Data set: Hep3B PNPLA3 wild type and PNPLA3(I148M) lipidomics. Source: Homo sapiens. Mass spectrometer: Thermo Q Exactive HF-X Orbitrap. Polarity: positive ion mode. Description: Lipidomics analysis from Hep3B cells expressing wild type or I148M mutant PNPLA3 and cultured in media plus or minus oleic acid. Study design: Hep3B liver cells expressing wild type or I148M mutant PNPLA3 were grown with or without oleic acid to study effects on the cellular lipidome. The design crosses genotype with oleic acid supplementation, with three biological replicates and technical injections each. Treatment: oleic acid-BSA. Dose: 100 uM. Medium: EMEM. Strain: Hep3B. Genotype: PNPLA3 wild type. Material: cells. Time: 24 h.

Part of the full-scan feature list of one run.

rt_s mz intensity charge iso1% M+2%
1283 256.263 7.2e5 - - -
1283 538.538 5.4e5 - - -
1284 1006.879 7.2e6 1 69 -
1284 970.879 6.5e6 - - -
1284 862.821 4.4e6 1 59 -
1284 1820.666 2.1e6 1 73 45
1284 850.784 1.7e6 1 53 -
1284 927.037 1.5e6 - - -
1284 617.550 1.3e6 1 33 -
1284 910.765 1.3e6 - - -
1284 1420.268 1.2e6 - - -
1284 1619.467 1.1e6 1 97 -
1284 589.555 9.1e5 - - -
1284 739.575 8.2e5 - - -
1284 1593.446 7.5e5 1 155 -
1284 681.483 5.8e5 - - -
1284 399.250 5.7e5 - - -
1284 1051.913 5.4e5 - - -
1284 664.642 5.3e5 - - -
1284 229.708 5.2e5 - - -
1285 619.565 5.3e6 1 50 12
1285 591.534 2.9e6 1 40 -
1285 1793.646 2.4e6 1 119 87
1285 1061.927 2.0e6 1 51 -
1285 864.798 1.1e6 1 59 -
1285 565.566 9.9e5 - - -
1285 1832.666 5.8e5 - - -
1285 948.857 5.7e6 1 72 22
1285 913.761 4.2e6 1 57 25
1285 1767.631 1.6e6 1 141 -
1285 900.679 8.9e5 - - -
1285 849.772 7.0e5 - - -
1285 743.677 5.7e5 - - -
1285 886.077 5.3e5 - - -
1286 996.894 2.7e6 - - -
1286 1060.926 1.7e6 - - -
1286 1039.865 1.2e6 1 71 -
1286 408.368 6.2e5 - - -
1286 226.951 5.4e5 - - -
1287 593.550 3.1e6 1 44 -
1287 836.806 3.0e6 1 59 18
1287 874.784 1.2e6 - - -
1287 563.539 1.0e6 1 55 -
1287 271.151 1.0e6 - - -
1288 871.772 5.7e6 1 57 20
1288 922.843 2.0e6 1 60 -
1288 565.518 1.6e6 1 33 -
1288 887.748 1.4e6 1 71 -
1288 381.351 1.1e6 - - -
1288 707.605 1.1e6 - - -
1288 234.097 8.5e5 - - -
1288 1064.920 7.7e5 - - -
1288 680.636 6.1e5 - - -
1289 1291.202 4.0e6 1 99 52
1289 997.898 2.1e6 - - -
1289 654.618 2.0e6 - - -
1289 1013.849 1.8e6 - - -
1289 313.321 1.8e6 - - -
1290 749.620 3.5e6 1 53 -
1290 313.143 1.3e6 - - -
1290 981.865 1.1e6 - - -
1290 512.300 8.5e5 - - -
1290 1595.459 8.4e5 - - -
1291 1381.249 4.1e6 1 96 -
1291 989.845 1.7e6 - - -
1291 614.483 1.7e6 - - -
1291 765.594 1.0e6 - - -
1291 672.525 8.2e5 - - -
1291 257.226 8.0e5 - - -
1292 979.808 7.4e6 1 65 32
1292 967.612 4.7e6 - - -
1292 950.263 4.5e6 - - -
1292 1000.926 4.4e6 1 75 -
1292 951.249 3.2e6 - - -
1292 968.630 3.1e6 - - -
1292 239.722 2.0e6 - - -
1292 1925.734 2.0e6 1 110 63
1292 1691.470 2.0e6 1 64 -
1292 959.429 1.8e6 1 61 -
1292 998.904 1.7e6 - - -
1292 239.966 1.3e6 - - -
1292 468.389 7.1e5 - - -
1293 999.909 3.1e6 - - -
1293 239.715 2.0e6 - - -
1293 1904.685 1.9e6 1 145 -
1294 1659.493 5.4e6 1 139 79
1294 932.357 1.1e6 - - -
1295 606.553 5.4e6 - - -
1295 657.593 3.3e6 1 47 -
1295 967.878 2.4e6 - - -
1295 1878.671 2.3e6 1 125 93
1295 233.462 1.5e6 - - -
1295 394.352 1.2e6 - - -
1295 540.447 1.1e6 - - -
1295 701.582 1.1e6 - - -
1295 703.654 1.1e6 - - -
1295 452.394 9.4e5 - - -
1295 974.909 5.0e6 1 66 29
1295 1852.657 2.0e6 1 160 106
1295 233.211 1.7e6 - - -
1295 233.218 1.4e6 - - -
1295 575.503 1.3e6 - - -
1295 482.405 1.3e6 - - -
1295 302.790 1.1e6 - - -
1295 205.407 9.7e5 - - -
1295 679.633 9.7e5 - - -
1296 953.792 6.2e6 1 64 36
1296 924.596 4.6e6 - - -
1296 941.242 4.4e6 - - -
1296 942.258 3.0e6 - - -
1296 925.585 3.0e6 - - -
1296 717.612 1.2e6 - - -
1296 512.300 9.2e5 - - -
1297 1826.635 2.0e6 1 129 94
1297 570.457 1.8e6 - - -
1297 384.326 1.1e6 - - -
1297 628.499 9.5e5 - - -
1297 848.772 8.9e5 - - -
1297 549.486 8.8e5 - - -
1298 956.863 4.2e6 1 48 -
1298 914.884 3.5e6 - - -
1298 898.916 3.4e6 - - -
1298 699.603 3.3e6 1 50 -
1298 899.906 2.1e6 - - -
1298 666.600 2.1e6 - - -
1298 915.901 2.0e6 - - -
1298 930.846 1.0e6 - - -
1298 512.415 1.0e6 - - -
1298 226.965 9.1e5 - - -
1298 226.959 9.0e5 - - -
1298 644.494 8.8e5 - - -
1298 637.622 8.1e5 - - -
1299 948.890 5.0e6 1 55 -
1299 1801.620 2.8e6 1 54 -
1299 226.708 1.1e6 - - -
1299 226.714 9.4e5 - - -
1299 403.232 6.2e5 - - -
1300 927.776 6.2e6 1 63 25
1300 639.581 1.1e6 - - -
1300 211.133 9.4e5 - - -
1300 743.677 6.2e5 - - -
1301 936.858 7.3e6 1 62 -
1301 1036.925 6.2e6 1 81 34
1301 1772.658 3.5e6 - - -
1301 873.239 1.0e6 - - -
1302 901.762 4.7e6 1 54 -
1302 922.874 3.1e6 - - -
1302 551.503 2.4e6 1 44 -
1302 999.912 1.2e6 - - -
1302 565.566 8.8e5 - - -
1302 707.605 8.7e5 - - -
1302 663.639 8.5e5 - - -
1302 1022.909 7.0e5 - - -
1303 1339.280 3.9e6 - - -
1303 758.680 3.1e6 - - -
1303 759.675 2.9e6 - - -
1303 663.608 2.6e6 - - -
1303 680.634 2.5e6 - - -
1303 383.367 2.1e6 - - -
1303 680.480 1.8e6 1 56 -
1303 381.351 1.4e6 - - -
1303 1301.266 1.1e6 - - -
1303 850.784 9.9e5 - - -
1303 313.143 9.3e5 - - -
1303 420.318 6.9e5 - - -
1303 1990.972 6.0e6 1 124 78
1303 1316.295 3.0e6 - - -
1303 1331.228 2.2e6 1 128 -
1303 723.510 1.2e6 - - -
1303 302.794 7.7e5 - - -
1304 674.671 4.9e6 - - -
1304 371.433 4.4e6 - - -
1304 367.286 4.3e6 - - -
1304 746.657 3.5e6 - - -
1304 369.387 2.3e6 - - -
1304 1353.296 1.6e6 - - -
1304 368.280 1.4e6 - - -
1304 372.446 1.4e6 - - -
1304 1027.910 1.3e6 - - -
1304 658.651 1.1e6 - - -
1305 229.195 6.7e6 1 20 -
1305 1309.252 6.3e6 1 106 60
1305 233.226 6.2e6 1 20 -
1305 203.179 5.4e6 1 21 -
1305 313.288 4.0e6 1 22 -
1305 261.257 3.7e6 - - -
1305 299.273 2.3e6 - - -
1305 219.760 1.9e6 - - -
1305 386.377 1.6e6 - - -
1305 737.696 1.4e6 - - -
1305 219.872 1.4e6 - - -
1305 219.649 1.3e6 - - -
1305 249.257 1.3e6 - - -
1305 1352.292 1.1e6 - - -
1305 1060.926 7.6e5 - - -
1306 273.257 6.9e6 1 26 -
1306 247.242 6.9e6 1 13 -
1306 219.211 5.6e6 - - -
1306 201.164 4.8e6 - - -
1306 245.226 4.0e6 - - -
